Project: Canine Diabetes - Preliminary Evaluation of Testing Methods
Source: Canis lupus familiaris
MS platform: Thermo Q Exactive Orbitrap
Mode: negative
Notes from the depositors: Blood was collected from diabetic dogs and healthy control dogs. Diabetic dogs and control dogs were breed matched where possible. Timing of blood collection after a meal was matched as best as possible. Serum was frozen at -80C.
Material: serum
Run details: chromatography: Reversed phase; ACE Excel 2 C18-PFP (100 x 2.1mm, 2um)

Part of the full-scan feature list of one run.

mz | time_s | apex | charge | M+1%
118.016 | 3 | 1.0e7 | - | -
136.027 | 3 | 3.5e6 | - | -
112.015 | 3 | 2.1e6 | - | -
117.021 | 3 | 2.1e6 | - | -
108.032 | 3 | 1.6e6 | - | -
116.026 | 3 | 1.5e6 | - | -
111.031 | 3 | 1.2e6 | - | -
131.036 | 3 | 9.6e5 | - | -
142.016 | 3 | 8.8e5 | - | -
150.042 | 3 | 7.3e5 | - | -
93.020 | 4 | 1.7e6 | - | -
160.038 | 4 | 1.3e6 | - | -
135.043 | 4 | 1.1e6 | - | -
107.036 | 4 | 1.0e6 | - | -
163.908 | 4 | 9.2e5 | - | -
120.032 | 4 | 8.3e5 | - | -
145.027 | 4 | 7.3e5 | - | -
112.986 | 4 | 1.3e7 | - | -
106.041 | 4 | 2.9e6 | 1 | 6
82.954 | 4 | 1.1e6 | - | -
802.561 | 4 | 8.1e5 | 1 | 43
116.929 | 4 | 1.3e7 | - | -
144.924 | 4 | 2.7e6 | - | -
100.933 | 4 | 2.2e6 | - | -
173.926 | 4 | 1.7e6 | - | -
180.973 | 4 | 1.6e6 | 1 | 3
117.929 | 4 | 1.5e6 | - | -
248.961 | 4 | 1.3e6 | - | -
129.936 | 4 | 1.3e6 | - | -
184.916 | 4 | 8.6e5 | - | -
190.928 | 4 | 3.6e6 | 1 | 4
146.939 | 4 | 2.0e6 | 1 | 2
132.868 | 4 | 7.2e5 | - | -
258.916 | 4 | 7.2e5 | - | -
83.025 | 4 | 1.8e6 | - | -
187.929 | 4 | 1.2e6 | 1 | 21
88.004 | 5 | 1.5e6 | - | -
100.004 | 9 | 1.3e6 | - | -
85.004 | 11 | 1.2e6 | - | -
220.939 | 28 | 1.1e6 | - | -
116.983 | 29 | 4.3e6 | 1 | 4
88.988 | 31 | 4.5e7 | 1 | 2
202.941 | 35 | 1.4e6 | 1 | 5
91.003 | 36 | 6.1e6 | - | -
218.946 | 36 | 1.0e6 | 1 | 5
174.956 | 36 | 4.0e6 | 1 | 4
306.925 | 36 | 1.8e6 | 1 | 8
170.833 | 36 | 1.6e6 | 1 | 6
168.836 | 36 | 1.1e6 | - | -
262.936 | 36 | 8.4e5 | 1 | 6
178.978 | 36 | 1.2e6 | 1 | 4
158.978 | 36 | 9.7e5 | 1 | 13
242.943 | 37 | 1.0e6 | 1 | 5
200.965 | 37 | 7.8e6 | 1 | 5
110.970 | 37 | 3.0e6 | 1 | 2
312.943 | 37 | 2.1e6 | 1 | 6
156.975 | 37 | 4.6e6 | 1 | 3
424.920 | 37 | 1.2e6 | 1 | 12
290.935 | 37 | 8.8e5 | 1 | 5
224.963 | 37 | 8.4e5 | 1 | 5
446.904 | 37 | 7.2e5 | 1 | 8
246.945 | 37 | 2.5e6 | 1 | 5
314.932 | 38 | 2.5e6 | 1 | 6
518.894 | 38 | 7.7e5 | - | -
382.920 | 38 | 9.7e5 | - | -
450.907 | 38 | 8.5e5 | - | -
654.869 | 38 | 7.1e5 | 1 | 43
826.854 | 39 | 9.3e5 | 1 | 16
520.910 | 39 | 8.8e6 | 1 | 9
588.898 | 39 | 6.9e6 | 1 | 11
656.885 | 39 | 4.3e6 | 1 | 12
724.873 | 39 | 3.5e6 | 1 | 13
792.860 | 39 | 2.6e6 | 1 | 14
860.848 | 39 | 1.8e6 | 1 | 14
758.867 | 39 | 1.1e6 | 1 | 16
928.835 | 39 | 1.1e6 | 1 | 19
690.879 | 39 | 8.6e5 | 1 | 14
248.960 | 39 | 2.9e7 | 1 | 5
316.948 | 39 | 2.3e7 | 1 | 6
180.973 | 39 | 1.6e7 | 1 | 3
384.935 | 39 | 1.5e7 | 1 | 7
452.923 | 39 | 1.2e7 | 1 | 8
96.960 | 39 | 2.2e6 | - | -
254.917 | 39 | 2.0e6 | - | -
322.905 | 39 | 1.4e6 | - | -
164.947 | 39 | 1.3e6 | - | -
186.929 | 39 | 1.3e6 | - | -
390.892 | 39 | 9.4e5 | - | -
458.879 | 39 | 8.5e5 | - | -
526.866 | 39 | 7.3e5 | - | -
112.986 | 39 | 7.5e7 | 1 | 2
442.894 | 39 | 3.8e6 | - | -
510.882 | 39 | 2.9e6 | - | -
578.869 | 39 | 2.2e6 | - | -
646.857 | 39 | 1.6e6 | - | -
444.891 | 39 | 1.3e6 | - | -
714.844 | 39 | 1.1e6 | - | -
512.879 | 39 | 1.0e6 | - | -
782.832 | 39 | 7.5e5 | - | -
580.867 | 39 | 7.4e5 | - | -
238.932 | 40 | 1.1e7 | 1 | 3
306.919 | 40 | 9.8e6 | 1 | 5
374.906 | 40 | 4.8e6 | 1 | 7
432.865 | 40 | 2.4e6 | - | -
500.853 | 40 | 1.9e6 | - | -
434.862 | 40 | 1.5e6 | - | -
568.840 | 40 | 1.2e6 | - | -
502.850 | 40 | 1.1e6 | - | -
560.809 | 40 | 9.1e5 | - | -
570.837 | 40 | 8.9e5 | - | -
626.799 | 40 | 7.2e5 | - | -
296.890 | 40 | 7.8e6 | 1 | 4
170.944 | 40 | 4.8e6 | 1 | 3
364.878 | 40 | 3.3e6 | 1 | 6
424.834 | 40 | 1.7e6 | - | -
422.837 | 40 | 1.6e6 | - | -
490.824 | 40 | 1.2e6 | - | -
482.792 | 40 | 1.1e6 | - | -
492.821 | 40 | 1.1e6 | - | -
550.780 | 40 | 9.5e5 | - | -
608.738 | 40 | 8.9e5 | - | -
300.884 | 40 | 7.5e5 | - | -
548.783 | 40 | 7.2e5 | - | -
618.767 | 40 | 7.1e5 | - | -
102.957 | 40 | 3.0e7 | 1 | 1
228.903 | 40 | 7.5e6 | 1 | 2
354.849 | 40 | 2.8e6 | - | -
356.846 | 40 | 2.7e6 | - | -
414.805 | 40 | 1.6e6 | - | -
472.763 | 40 | 1.5e6 | - | -
412.808 | 40 | 1.3e6 | - | -
598.709 | 40 | 9.9e5 | - | -
480.795 | 40 | 9.8e5 | - | -
540.751 | 40 | 9.3e5 | - | -
358.843 | 40 | 8.8e5 | - | -
232.897 | 40 | 7.8e5 | - | -
416.802 | 40 | 7.8e5 | - | -
600.707 | 40 | 7.2e5 | - | -
286.861 | 40 | 8.5e6 | 1 | 3
290.855 | 40 | 2.7e6 | - | -
530.722 | 40 | 1.0e6 | - | -
470.767 | 40 | 9.9e5 | - | -
588.680 | 40 | 9.7e5 | 1 | 20
474.760 | 40 | 9.3e5 | - | -
532.719 | 40 | 8.1e5 | - | -
346.817 | 40 | 3.5e6 | 1 | 3
162.912 | 40 | 3.4e6 | - | -
344.820 | 40 | 2.8e6 | - | -
404.776 | 40 | 1.9e6 | - | -
462.735 | 40 | 1.9e6 | - | -
464.732 | 40 | 1.7e6 | - | -
402.779 | 40 | 1.2e6 | - | -
460.738 | 40 | 9.7e5 | - | -
466.728 | 40 | 7.8e5 | - | -
278.830 | 41 | 1.5e7 | 1 | 2
218.874 | 41 | 8.3e6 | - | -
220.871 | 41 | 8.3e6 | - | -
160.915 | 41 | 4.9e6 | - | -
338.785 | 41 | 3.0e6 | - | -
452.706 | 41 | 2.4e6 | - | -
454.703 | 41 | 2.2e6 | - | -
396.744 | 41 | 1.7e6 | - | -
580.649 | 41 | 1.5e6 | 1 | 10
578.652 | 41 | 1.3e6 | 1 | 17
520.693 | 41 | 1.3e6 | 1 | 15
406.773 | 41 | 1.1e6 | - | -
392.750 | 41 | 1.1e6 | - | -
340.782 | 41 | 1.0e6 | - | -
450.709 | 41 | 1.0e6 | - | -
514.658 | 41 | 8.9e5 | - | -
276.832 | 41 | 1.2e7 | - | -
336.788 | 41 | 5.1e6 | - | -
334.791 | 41 | 3.2e6 | - | -
222.868 | 41 | 2.8e6 | - | -
394.747 | 41 | 2.0e6 | - | -
570.620 | 41 | 1.7e6 | 1 | 10
282.824 | 41 | 1.6e6 | - | -
512.661 | 41 | 1.5e6 | - | -
568.623 | 41 | 1.4e6 | 1 | 14
456.700 | 41 | 1.3e6 | - | -
92.928 | 41 | 5.6e7 | - | -
96.922 | 41 | 6.0e6 | - | -
510.664 | 41 | 1.3e6 | 1 | 18
94.925 | 41 | 3.7e7 | - | -
282.778 | 41 | 1.0e6 | - | -
284.775 | 41 | 1.7e6 | - | -
294.804 | 41 | 1.4e6 | - | -
286.772 | 42 | 1.2e6 | - | -
292.807 | 42 | 9.7e5 | - | -
222.049 | 42 | 7.7e5 | - | -
179.056 | 42 | 6.3e7 | 1 | 7
225.061 | 42 | 3.2e7 | 1 | 8
89.024 | 42 | 1.2e7 | - | -
161.046 | 42 | 1.0e7 | - | -
119.035 | 42 | 7.3e6 | - | -
113.024 | 42 | 7.2e6 | 1 | 6
143.035 | 42 | 5.8e6 | 1 | 8
101.024 | 42 | 5.4e6 | - | -
71.013 | 42 | 2.5e6 | - | -
131.035 | 42 | 2.2e6 | - | -
91.003 | 42 | 2.1e6 | - | -
104.035 | 42 | 1.5e6 | - | -
149.046 | 42 | 1.5e6 | - | -
207.051 | 42 | 9.5e5 | - | -
154.062 | 42 | 1.8e7 | 1 | 7
118.051 | 42 | 1.2e7 | - | -
80.916 | 42 | 3.5e6 | - | -
560.591 | 42 | 2.4e6 | - | -
168.078 | 42 | 1.7e6 | - | -
794.422 | 42 | 1.2e6 | - | -
792.425 | 42 | 9.2e5 | - | -
268.801 | 43 | 2.0e7 | - | -
152.884 | 43 | 1.7e7 | - | -
150.887 | 43 | 1.7e7 | - | -
266.804 | 43 | 1.3e7 | - | -
270.798 | 43 | 1.3e7 | - | -
154.881 | 43 | 5.7e6 | - | -
212.840 | 43 | 5.0e6 | - | -
272.795 | 43 | 4.1e6 | - | -
386.715 | 43 | 3.5e6 | - | -
384.718 | 43 | 3.2e6 | - | -
502.632 | 43 | 2.6e6 | 1 | 10
444.674 | 43 | 2.5e6 | - | -
442.677 | 43 | 2.3e6 | - | -
562.588 | 43 | 2.2e6 | - | -
446.671 | 43 | 1.8e6 | - | -
500.635 | 43 | 1.7e6 | 1 | 17
388.712 | 43 | 1.6e6 | - | -
558.594 | 43 | 1.4e6 | - | -
382.721 | 43 | 1.4e6 | - | -
796.420 | 43 | 1.2e6 | - | -
564.583 | 43 | 1.1e6 | - | -
618.550 | 43 | 9.9e5 | - | -
440.679 | 43 | 9.8e5 | - | -
620.547 | 43 | 9.1e5 | - | -
131.046 | 43 | 9.0e5 | - | -
798.415 | 43 | 8.8e5 | - | -
678.505 | 43 | 8.5e5 | - | -
212.021 | 43 | 8.0e5 | - | -
676.508 | 43 | 7.6e5 | 1 | 40
506.625 | 43 | 7.6e5 | - | -
342.733 | 43 | 7.4e5 | - | -
210.842 | 43 | 1.0e7 | - | -
208.845 | 43 | 7.9e6 | - | -
326.759 | 43 | 6.9e6 | - | -
328.756 | 43 | 5.3e6 | - | -
324.762 | 43 | 3.6e6 | - | -
330.753 | 43 | 2.2e6 | - | -
138.875 | 43 | 1.9e6 | - | -
136.878 | 43 | 1.4e6 | - | -
168.857 | 43 | 8.0e5 | - | -
272.992 | 43 | 7.1e5 | - | -
205.018 | 43 | 1.0e6 | - | -
357.838 | 43 | 1.0e6 | - | -
297.884 | 43 | 9.7e5 | - | -
214.698 | 43 | 7.7e5 | - | -
166.860 | 43 | 7.3e5 | - | -
145.062 | 43 | 2.3e7 | - | -
181.966 | 43 | 6.8e6 | - | -
203.021 | 43 | 3.5e6 | - | -
239.925 | 43 | 1.6e6 | - | -
262.976 | 43 | 1.6e6 | - | -
241.921 | 43 | 1.2e6 | - | -
320.934 | 43 | 1.1e6 | - | -
299.880 | 43 | 8.6e5 | - | -
355.841 | 43 | 8.5e5 | - | -
216.941 | 43 | 8.3e5 | - | -
378.893 | 43 | 7.2e5 | - | -
124.007 | 43 | 2.1e7 | 1 | 3
183.963 | 43 | 2.4e6 | - | -
108.902 | 43 | 1.6e6 | - | -
229.012 | 43 | 1.4e6 | - | -
215.362 | 43 | 1.2e6 | - | -
318.937 | 43 | 1.2e6 | - | -
110.899 | 43 | 1.2e6 | - | -
304.070 | 43 | 1.2e6 | - | -
173.105 | 43 | 1.1e6 | - | -
71.013 | 43 | 9.3e5 | - | -
231.027 | 43 | 1.2e6 | - | -
357.103 | 43 | 9.8e5 | - | -
209.082 | 43 | 9.5e5 | - | -
341.016 | 43 | 8.9e5 | - | -
215.033 | 44 | 1.6e9 | 1 | 7
218.033 | 44 | 3.6e7 | 1 | 21
283.058 | 44 | 1.7e6 | - | -
181.038 | 44 | 1.1e6 | - | -
225.099 | 44 | 1.2e7 | 1 | 10
78.918 | 44 | 6.5e6 | - | -
146.065 | 44 | 1.5e6 | - | -
71.013 | 44 | 1.0e6 | - | -
213.018 | 44 | 2.3e7 | 1 | 6
177.040 | 44 | 1.1e7 | - | -
193.035 | 44 | 1.1e7 | 1 | 5
197.022 | 44 | 1.0e7 | 1 | 8
221.030 | 44 | 9.0e6 | 1 | 7
80.916 | 44 | 7.4e6 | - | -
159.030 | 44 | 6.0e6 | - | -
178.049 | 44 | 5.5e6 | - | -
175.025 | 44 | 5.2e6 | - | -
117.019 | 44 | 2.3e6 | - | -
393.081 | 44 | 2.1e6 | 1 | 7
281.004 | 44 | 2.0e6 | - | -
325.125 | 44 | 1.7e6 | - | -
115.004 | 44 | 1.5e6 | - | -
209.030 | 44 | 1.4e6 | - | -
161.009 | 44 | 1.3e6 | - | -
176.033 | 44 | 1.2e6 | - | -
157.009 | 44 | 9.8e5 | - | -
130.999 | 44 | 9.4e5 | - | -
142.998 | 44 | 8.7e5 | - | -
127.004 | 44 | 8.0e5 | - | -
99.008 | 44 | 7.8e5 | - | -
357.060 | 44 | 7.5e5 | - | -
367.105 | 44 | 2.8e7 | 1 | 14
366.109 | 44 | 7.2e6 | - | -
103.003 | 44 | 2.1e6 | - | -
87.008 | 44 | 1.8e6 | - | -
207.015 | 44 | 1.6e6 | - | -
147.030 | 44 | 1.4e6 | - | -
189.004 | 44 | 1.3e6 | - | -
183.007 | 44 | 1.2e6 | - | -
239.041 | 44 | 1.2e6 | - | -
237.025 | 44 | 1.1e6 | - | -
219.014 | 44 | 9.3e5 | - | -
205.000 | 44 | 7.2e5 | - | -
155.012 | 44 | 2.5e6 | - | -
241.030 | 44 | 1.8e6 | - | -
173.009 | 44 | 1.1e6 | - | -
195.051 | 45 | 8.7e6 | 1 | 8
223.045 | 45 | 6.5e7 | 1 | 8
80.974 | 45 | 1.5e7 | - | -
82.971 | 45 | 6.9e6 | - | -
216.947 | 45 | 9.3e5 | - | -
129.019 | 45 | 3.7e6 | - | -
267.035 | 45 | 1.0e6 | - | -
258.982 | 45 | 4.0e7 | 1 | 7
124.991 | 45 | 2.5e7 | 1 | 2
411.095 | 45 | 2.7e6 | 1 | 16
163.018 | 45 | 1.3e6 | - | -
353.090 | 45 | 1.1e6 | - | -
383.100 | 45 | 7.6e5 | - | -
80.916 | 45 | 1.0e7 | - | -
78.918 | 45 | 1.0e7 | - | -
257.054 | 45 | 1.0e6 | - | -
251.041 | 45 | 9.0e5 | - | -
94.980 | 45 | 8.2e5 | - | -
154.898 | 45 | 7.5e5 | - | -
165.040 | 46 | 7.3e6 | - | -
292.072 | 46 | 3.2e6 | 1 | 11
122.976 | 46 | 1.2e6 | - | -
138.971 | 46 | 1.2e6 | - | -
195.993 | 46 | 1.1e6 | - | -
242.079 | 46 | 1.1e6 | - | -
146.046 | 46 | 7.3e6 | 1 | 6
163.025 | 46 | 6.2e6 | 1 | 6
239.115 | 46 | 2.5e6 | 1 | 13
295.048 | 46 | 1.5e6 | - | -
132.995 | 46 | 1.4e6 | - | -
256.060 | 46 | 9.7e5 | - | -
323.079 | 46 | 7.1e6 | 1 | 11
277.037 | 46 | 4.6e6 | 1 | 9
322.082 | 46 | 1.9e6 | - | -
344.102 | 46 | 1.4e6 | 1 | 17
276.040 | 46 | 1.1e6 | - | -
91.003 | 46 | 3.0e6 | - | -
199.969 | 46 | 1.8e6 | - | -
180.059 | 46 | 1.7e6 | - | -
189.021 | 46 | 1.4e6 | - | -
179.020 | 46 | 9.2e5 | - | -
185.022 | 46 | 8.4e5 | - | -
75.008 | 46 | 7.5e5 | - | -
135.030 | 47 | 4.6e7 | 1 | 4
174.088 | 47 | 3.1e7 | 1 | 6
164.039 | 47 | 8.6e6 | - | -
210.065 | 47 | 7.1e6 | 1 | 7
131.083 | 47 | 4.1e6 | 1 | 5
279.053 | 47 | 2.4e6 | 1 | 14
269.051 | 47 | 2.2e6 | 1 | 11
200.015 | 47 | 1.2e6 | - | -
315.093 | 47 | 8.3e5 | - | -
256.013 | 47 | 7.8e5 | - | -
306.968 | 47 | 9.9e6 | 1 | 6
232.047 | 47 | 3.5e6 | 1 | 6
377.085 | 47 | 2.0e6 | 1 | 13
172.910 | 47 | 1.3e6 | - | -
126.905 | 47 | 2.1e8 | - | -
333.979 | 47 | 5.3e6 | 1 | 8
162.839 | 47 | 1.3e6 | - | -
302.001 | 47 | 1.0e6 | - | -
262.942 | 47 | 1.8e6 | 1 | 6
146.947 | 47 | 1.5e6 | - | -
160.842 | 48 | 1.4e6 | - | -
316.739 | 48 | 7.6e5 | - | -
380.714 | 48 | 5.0e6 | - | -
197.808 | 48 | 3.2e6 | - | -
184.863 | 48 | 2.6e6 | - | -
195.811 | 48 | 2.5e6 | - | -
199.805 | 48 | 1.6e6 | - | -
238.882 | 48 | 1.3e6 | - | -
242.043 | 48 | 1.1e6 | - | -
